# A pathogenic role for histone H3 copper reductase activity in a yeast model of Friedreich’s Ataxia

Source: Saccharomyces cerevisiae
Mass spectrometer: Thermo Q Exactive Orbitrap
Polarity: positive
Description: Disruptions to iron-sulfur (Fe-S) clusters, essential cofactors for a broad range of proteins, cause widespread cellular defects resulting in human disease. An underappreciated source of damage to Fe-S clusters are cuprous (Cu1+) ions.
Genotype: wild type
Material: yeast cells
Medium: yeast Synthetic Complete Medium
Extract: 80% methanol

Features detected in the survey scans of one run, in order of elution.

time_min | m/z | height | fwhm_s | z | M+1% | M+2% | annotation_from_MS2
8.29 | 148.0601 | 1.8e9 | 22 | 1 | 6 | 1 |
8.29 | 176.1027 | 1.5e8 | 11 | 1 | 6 | - | Citrulline, C6H13N3O3 [M+H]+
8.29 | 102.0552 | 1.8e7 | 20 | 1 | 3 | - |
8.29 | 149.0574 | 6.7e6 | 25 | - | - | - |
8.29 | 131.0532 | 6.6e6 | 25 | 1 | 12 | - |
8.29 | 171.0760 | 1.7e6 | 25 | - | - | - |
8.34 | 159.0761 | 3.0e7 | 17 | 1 | 6 | - | C6H11N2O3+
8.34 | 148.0402 | 1.1e7 | 20 | 1 | 4 | - |
8.34 | 84.0449 | 1.0e7 | 25 | 1 | 4 | - |
8.34 | 148.1076 | 8.6e6 | 25 | 1 | 7 | - |
8.34 | 148.0845 | 6.7e6 | 17 | - | - | - |
8.34 | 184.0731 | 4.8e6 | 20 | - | - | - | C5H15NO4P+
8.34 | 148.0485 | 3.7e6 | 25 | - | - | - |
8.34 | 148.0345 | 3.5e6 | 31 | - | - | - |
8.34 | 131.0339 | 1.7e6 | 25 | - | - | - |
8.39 | 145.1335 | 1.7e7 | 14 | 1 | 7 | - |
8.39 | 148.0791 | 1.0e7 | 25 | - | - | - |
8.39 | 148.0120 | 8.6e6 | 8 | - | - | - |
8.39 | 148.1092 | 7.0e6 | 20 | 1 | 8 | - |
8.39 | 148.0454 | 4.0e6 | 22 | - | - | - |
8.39 | 261.1077 | 3.0e6 | 17 | 1 | 11 | - |
8.39 | 248.1600 | 3.0e6 | 20 | 1 | 11 | - | C10H22N3O4+
8.39 | 148.0869 | 1.9e6 | 31 | - | - | - |
8.43 | 490.1759 | 1.9e6 | 11 | 1 | 25 | - |
8.43 | 284.1713 | 1.9e6 | 14 | - | - | - |
8.48 | 285.1187 | 4.7e6 | 14 | 1 | 11 | - |
8.48 | 134.0615 | 2.3e6 | 12 | - | - | - |
8.48 | 162.0759 | 1.7e6 | 20 | - | - | - |
8.48 | 156.5925 | 1.5e6 | 14 | - | - | - |
8.53 | 134.0447 | 4.6e8 | 12 | 1 | 0 | 1 |
8.53 | 135.0480 | 2.2e7 | 12 | 1 | 1 | - |
8.53 | 116.0344 | 1.3e7 | 12 | 1 | 4 | - |
8.53 | 335.0632 | 1.1e7 | 15 | 1 | 12 | - |
8.53 | 88.0398 | 1.0e7 | 12 | 1 | 3 | - |
8.53 | 476.1604 | 6.4e6 | 12 | 1 | 16 | - |
8.53 | 74.0242 | 1.9e6 | 12 | - | - | - |
8.58 | 245.1129 | 9.6e6 | 15 | 1 | 11 | - |
8.58 | 271.1032 | 5.6e6 | 15 | 1 | 10 | - |
8.58 | 134.0280 | 2.6e6 | 15 | - | - | - |
8.58 | 360.1494 | 2.4e6 | 17 | 1 | 15 | 5 |
8.58 | 134.0629 | 2.2e6 | 12 | - | - | - |
8.58 | 249.1076 | 1.9e6 | 32 | 1 | 10 | - |
8.63 | 310.1127 | 1.1e7 | 17 | 1 | 12 | 2 |
8.63 | 311.0902 | 3.2e6 | 14 | 1 | 8 | - |
8.68 | 131.1179 | 2.0e8 | 17 | 1 | 0 | - | C6H14N2O [M+H]+
8.68 | 114.0915 | 2.3e7 | 17 | 1 | 6 | - |
8.68 | 132.1212 | 1.4e7 | 17 | 1 | 2 | - |
8.68 | 205.0818 | 9.5e6 | 14 | 1 | 8 | - | Glutamylglycine, C7H12N2O5 [M+H]+
8.68 | 276.1187 | 3.3e6 | 23 | 1 | 12 | - |
8.73 | 192.0323 | 1.6e7 | 17 | 1 | 7 | 5 |
8.73 | 131.1127 | 1.6e6 | 14 | - | - | - |
8.77 | 325.0426 | 1.1e7 | 17 | 1 | 9 | 2 |
8.77 | 428.0361 | 8.3e6 | 17 | 1 | 10 | 2 |
8.77 | 342.0691 | 2.9e6 | 17 | 1 | 10 | - |
8.82 | 608.0881 | 1.3e7 | 17 | 1 | 22 | 5 |
8.82 | 625.1147 | 8.5e6 | 17 | 1 | 19 | 5 |
8.82 | 300.0839 | 3.0e6 | 17 | 1 | 12 | - |
8.82 | 204.0864 | 2.4e6 | 20 | 1 | 9 | 33 |
8.87 | 265.1618 | 4.1e6 | 23 | 1 | 16 | - |
8.87 | 265.0513 | 3.4e6 | 20 | - | - | - |
8.87 | 336.0470 | 2.4e6 | 17 | - | - | - |
8.91 | 277.1389 | 1.6e7 | 17 | 1 | 13 | - |
8.91 | 265.0966 | 8.1e6 | 29 | - | - | - |
8.91 | 265.0997 | 7.5e6 | 29 | - | - | - |
8.91 | 265.2270 | 3.6e6 | 17 | 1 | 13 | - |
8.91 | 204.1342 | 3.4e6 | 14 | - | - | - |
8.91 | 265.1683 | 2.4e6 | 17 | - | - | - |
8.96 | 104.1073 | 2.5e7 | 14 | 1 | 5 | - |
8.96 | 139.0977 | 1.3e7 | 20 | - | - | - | C6H11N4+
8.96 | 265.0648 | 5.1e6 | 38 | - | - | - |
8.96 | 264.9939 | 3.7e6 | 9 | - | - | - |
8.96 | 265.2228 | 3.2e6 | 29 | - | - | - |
8.96 | 265.1548 | 3.0e6 | 32 | - | - | - |
8.96 | 265.1303 | 2.8e6 | 26 | - | - | - |
8.96 | 265.1495 | 1.6e6 | 14 | - | - | - |
8.96 | 265.0882 | 1.5e6 | 29 | - | - | - |
9.01 | 265.1113 | 1.1e9 | 29 | 1 | 13 | 4 | C12H17N4OS+
9.01 | 122.0714 | 4.8e7 | 32 | 1 | 8 | - | C6H8N3+
9.01 | 144.0477 | 3.1e7 | 32 | 1 | 6 | 5 |
9.01 | 232.1403 | 3.5e6 | 14 | - | - | - |
9.06 | 265.0605 | 3.9e6 | 21 | 1 | 15 | - |
9.06 | 264.9970 | 3.3e6 | 32 | - | - | - |
9.06 | 476.1991 | 1.6e6 | 23 | 1 | 23 | - |
9.10 | 140.0817 | 1.8e6 | 35 | 1 | 8 | - |
9.15 | 139.0977 | 1.5e7 | 20 | 1 | 7 | - | C6H11N4+
9.15 | 163.0977 | 6.0e6 | 32 | - | - | - | C8H11N4+
9.15 | 210.0759 | 2.4e6 | 15 | 1 | 10 | - |
9.20 | 223.0745 | 1.1e8 | 15 | 1 | 7 | 5 |
9.20 | 237.0902 | 2.4e6 | 12 | - | - | - |
9.20 | 445.1416 | 2.1e6 | 12 | 1 | 14 | - |
9.20 | 297.1078 | 2.0e6 | 15 | 1 | 15 | - |
9.26 | 407.1702 | 8.9e6 | 15 | 1 | 16 | 4 | C14H27N6O6S+
9.26 | 204.0891 | 6.1e6 | 12 | 2 | 14 | - |
9.30 | 324.0587 | 3.1e6 | 15 | 1 | 10 | - |
9.30 | 232.5996 | 1.8e6 | 15 | 2 | 17 | - |
9.35 | 134.0448 | 3.8e6 | 33 | - | - | - |
9.35 | 379.1640 | 3.2e6 | 18 | 1 | 13 | 4 |
9.40 | 136.0617 | 4.2e6 | 23 | 1 | 6 | - |
9.45 | 276.1549 | 3.1e6 | 15 | 1 | 12 | - |
9.45 | 120.0657 | 2.4e6 | 35 | - | - | - |
9.50 | 175.1441 | 6.5e6 | 12 | 1 | 9 | - | C8H19N2O2+
9.50 | 304.1611 | 2.0e6 | 27 | 1 | 13 | - |
9.50 | 205.0818 | 1.6e6 | 18 | 1 | 8 | - |
9.55 | 337.1712 | 6.4e6 | 15 | 1 | 13 | 2 |
9.60 | 309.1650 | 2.4e6 | 15 | 1 | 13 | - |
9.60 | 300.1074 | 2.3e6 | 21 | 1 | 13 | - | C13H18NO7+
9.60 | 394.1928 | 1.8e6 | 15 | 1 | 18 | 12 |
9.65 | 290.1455 | 1.7e6 | 12 | 1 | 9 | - |
9.70 | 206.1519 | 2.9e6 | 18 | 2 | 23 | - |
9.75 | 291.1295 | 1.3e7 | 15 | 1 | 10 | 1 | Argininosuccinic acid, C10H18N4O6 [M+H]+
9.79 | 584.0883 | 5.7e6 | 15 | 1 | 18 | 5 |
9.85 | 203.1503 | 9.3e6 | 15 | 1 | 8 | - |
9.85 | 422.0355 | 8.1e6 | 18 | 1 | 9 | 2 |
9.85 | 405.0089 | 2.5e6 | 18 | 1 | 9 | - |
9.85 | 251.0695 | 2.2e6 | 100 | - | - | - | C8H15N2O5S+
9.85 | 508.0027 | 2.2e6 | 18 | 1 | 14 | 4 |
9.90 | 251.0959 | 5.3e6 | 24 | 1 | 12 | 4 |
9.90 | 248.0763 | 1.8e6 | 18 | 1 | 9 | - |
9.95 | 364.0648 | 3.9e6 | 15 | 1 | 10 | 2 |
9.95 | 352.1168 | 2.4e6 | 15 | 1 | 13 | - |
10.05 | 278.0632 | 8.4e6 | 18 | 1 | 6 | 2 |
10.05 | 261.0369 | 4.7e6 | 15 | 1 | 7 | 2 |
10.05 | 304.1612 | 3.7e6 | 15 | 1 | 11 | - | C11H22N5O5+
10.05 | 319.1132 | 3.1e6 | 15 | 1 | 13 | - | C12H19N2O8+
10.05 | 243.0263 | 2.4e6 | 18 | 1 | 6 | - |
10.05 | 225.0157 | 2.3e6 | 15 | 1 | 6 | - |
10.05 | 309.1651 | 1.8e6 | 28 | 1 | 14 | 2 |
10.15 | 277.1027 | 1.8e6 | 15 | 1 | 11 | - |
10.20 | 360.1495 | 8.1e6 | 15 | 1 | 12 | 2 |
10.20 | 157.1698 | 4.0e6 | 46 | 1 | 9 | - |
10.25 | 404.0250 | 1.8e6 | 16 | 1 | 10 | - |
10.52 | 189.1597 | 2.1e7 | 16 | 1 | 10 | - | C9H21N2O2+
10.52 | 156.0767 | 2.0e7 | 68 | 1 | 6 | - |
10.57 | 613.1587 | 2.8e7 | 15 | 1 | 25 | 10 |
10.62 | 307.0830 | 1.1e7 | 15 | 2 | 24 | - |
10.62 | 277.1028 | 5.2e6 | 12 | 1 | 11 | - |
10.62 | 120.0657 | 2.0e6 | 79 | - | - | - | C4H10NO3+
10.67 | 212.0949 | 3.9e7 | 138 | 1 | 7 | 1 | C7H18NO4S+
10.67 | 356.6227 | 6.2e6 | 16 | 2 | 28 | - |
10.67 | 556.1374 | 4.2e6 | 16 | 1 | 20 | 8 |
10.67 | 369.2492 | 2.2e6 | 19 | 1 | 19 | 2 |
10.67 | 711.1259 | 2.0e6 | 13 | 1 | 26 | 16 |
10.67 | 185.1285 | 1.7e6 | 19 | 2 | 19 | - |
10.72 | 278.5723 | 6.3e6 | 13 | 2 | 20 | - |
10.78 | 133.0278 | 2.2e6 | 12 | - | - | - |
10.88 | 133.0971 | 2.9e7 | 18 | 1 | 0 | - | C5H13N2O2+
10.88 | 116.0708 | 9.5e6 | 18 | 1 | 6 | - | C5H10NO2+
10.88 | 115.0868 | 3.1e6 | 22 | 1 | 5 | - |
10.88 | 134.1004 | 1.8e6 | 18 | 1 | 2 | - |
10.88 | 214.0907 | 1.8e6 | 133 | - | - | - |
10.88 | 502.0017 | 1.5e6 | 15 | 1 | 9 | 3 |
11.08 | 189.1345 | 2.7e6 | 22 | 1 | 7 | - | Targinine, C7H16N4O2 [M+H]+
11.08 | 215.0159 | 2.1e6 | 12 | 1 | 5 | - |
11.08 | 210.0608 | 1.9e6 | 12 | 1 | 7 | 7 |
11.08 | 171.1126 | 1.7e6 | 47 | 1 | 8 | - |
11.14 | 161.1283 | 4.7e6 | 16 | 1 | 8 | 1 | N-Methyllysine, C7H16N2O2 [M+H]+
11.14 | 188.1393 | 3.8e6 | 15 | 1 | 8 | 5 |
11.56 | 156.0766 | 1.2e7 | 53 | 1 | 7 | - |
11.61 | 255.0971 | 5.4e7 | 18 | 1 | 12 | 1 | Nicotinamide riboside, C11H15N2O5 [M]+
11.61 | 123.0554 | 1.2e7 | 18 | 1 | 7 | - | C6H7N2O+
11.66 | 147.1125 | 4.0e8 | 9 | 1 | 13 | - |
11.66 | 130.0862 | 3.6e7 | 9 | 1 | 15 | - |
11.66 | 358.2000 | 1.1e7 | 33 | 1 | 13 | 4 |
11.75 | 148.1097 | 1.1e7 | 12 | 1 | 5 | - |
11.75 | 147.0630 | 3.2e6 | 15 | 1 | 18 | - |
11.81 | 147.1125 | 1.6e9 | 18 | 1 | 7 | - |
11.81 | 293.2180 | 3.4e7 | 21 | 1 | 13 | 1 |
11.81 | 191.1025 | 1.2e7 | 18 | 1 | 6 | - | C7H15N2O4+
11.86 | 147.1099 | 8.5e7 | 12 | - | - | - |
11.86 | 147.1082 | 4.7e7 | 12 | - | - | - |
11.86 | 147.1170 | 2.3e7 | 27 | - | - | - |
11.86 | 147.1066 | 1.5e7 | 18 | - | - | - |
11.86 | 131.0895 | 1.1e7 | 21 | 1 | 3 | 5 |
11.86 | 84.0813 | 7.9e6 | 18 | 1 | 5 | - |
11.86 | 129.1022 | 7.7e6 | 21 | 1 | 12 | - |
11.86 | 130.0820 | 1.6e6 | 12 | - | - | - |
11.90 | 147.1325 | 8.1e6 | 18 | 1 | 6 | - |
11.90 | 147.1369 | 5.5e6 | 15 | - | - | - |
11.90 | 147.0896 | 5.1e6 | 18 | 1 | 8 | - |
11.90 | 147.0944 | 4.6e6 | 27 | 1 | 8 | - |
11.90 | 147.1241 | 2.2e6 | 21 | - | - | - |
11.95 | 169.0945 | 1.7e6 | 30 | - | - | - |
12.00 | 147.0634 | 1.9e6 | 12 | - | - | - |
12.05 | 188.1390 | 2.6e6 | 15 | - | - | - | C8H18N3O2+
12.20 | 175.1498 | 4.5e6 | 17 | 1 | 7 | - |
12.20 | 175.0587 | 3.1e6 | 29 | - | - | - |
12.20 | 175.0850 | 2.3e6 | 14 | - | - | - |
12.25 | 175.0561 | 5.6e6 | 23 | 1 | 7 | - |
12.25 | 175.1785 | 3.8e6 | 18 | 1 | 12 | - |
12.25 | 175.1021 | 2.2e6 | 26 | - | - | - |
12.25 | 175.1329 | 1.7e6 | 14 | - | - | - |
12.30 | 175.1187 | 1.5e9 | 20 | 1 | 7 | - | Arginine, C6H14N4O2 [M+H]+
12.30 | 349.2304 | 7.8e7 | 17 | 1 | 12 | 1 | C12H29N8O4+
12.30 | 219.1085 | 2.0e7 | 20 | 1 | 8 | - | C7H15N4O4+
12.30 | 523.3425 | 2.0e7 | 14 | 1 | 19 | 4 |
12.30 | 697.4530 | 8.2e6 | 14 | 1 | 27 | 6 |
12.30 | 158.0923 | 4.0e6 | 26 | 1 | 9 | - | C6H12N3O2+
12.30 | 116.0707 | 3.3e6 | 26 | 1 | 5 | - | C5H10NO2+
12.30 | 871.5648 | 2.9e6 | 14 | 1 | 41 | 8 |
12.35 | 176.1162 | 2.1e7 | 23 | 1 | 6 | 2 |
